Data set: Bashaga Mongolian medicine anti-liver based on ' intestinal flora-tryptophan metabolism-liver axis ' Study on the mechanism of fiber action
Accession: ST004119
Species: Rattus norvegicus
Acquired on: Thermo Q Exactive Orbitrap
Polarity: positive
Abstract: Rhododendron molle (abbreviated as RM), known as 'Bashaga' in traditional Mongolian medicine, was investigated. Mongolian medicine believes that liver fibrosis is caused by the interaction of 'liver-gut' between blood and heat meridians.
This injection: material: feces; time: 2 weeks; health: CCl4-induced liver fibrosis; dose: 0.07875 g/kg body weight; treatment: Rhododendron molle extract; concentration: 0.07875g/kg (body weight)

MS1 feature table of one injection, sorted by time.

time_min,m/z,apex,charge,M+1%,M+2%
2.76,234.098,4.7e5,-,-,-
2.76,197.093,4.7e5,-,-,-
2.76,373.197,4.6e5,-,-,-
2.76,168.102,4.4e5,-,-,-
2.76,250.111,4.4e5,-,-,-
2.76,312.156,4.3e5,-,-,-
2.76,268.129,4.3e5,-,-,-
2.76,187.144,4.3e5,-,-,-
2.76,276.156,4.3e5,-,-,-
2.76,320.145,4.1e5,-,-,-
2.76,157.134,4.1e5,-,-,-
2.76,319.150,3.8e5,-,-,-
2.76,317.171,3.8e5,-,-,-
2.76,201.087,3.8e5,-,-,-
2.76,269.161,3.7e5,-,-,-
2.76,147.113,3.7e5,-,-,-
2.76,134.060,3.6e5,-,-,-
2.76,236.103,3.6e5,-,-,-
2.76,228.087,3.6e5,-,-,-
2.76,327.155,3.6e5,-,-,-
2.76,180.066,3.6e5,-,-,-
2.76,175.119,3.5e5,-,-,-
2.76,122.060,2.7e5,-,-,-
2.76,157.097,2.7e5,-,-,-
2.79,147.044,2.5e6,-,-,-
2.79,186.076,2.5e6,-,-,-
2.79,172.108,2.1e6,-,-,-
2.79,119.050,2.0e6,-,-,-
2.79,227.139,1.9e6,-,-,-
2.79,294.118,1.8e6,-,-,-
2.79,274.140,1.6e6,-,-,-
2.79,244.129,1.5e6,-,-,-
2.79,313.176,1.5e6,-,-,-
2.79,267.134,1.5e6,-,-,-
2.79,236.186,1.3e6,-,-,-
2.79,260.197,1.2e6,-,-,-
2.79,342.166,1.2e6,-,-,-
2.79,218.139,1.2e6,-,-,-
2.79,213.124,1.2e6,-,-,-
2.79,246.145,1.2e6,-,-,-
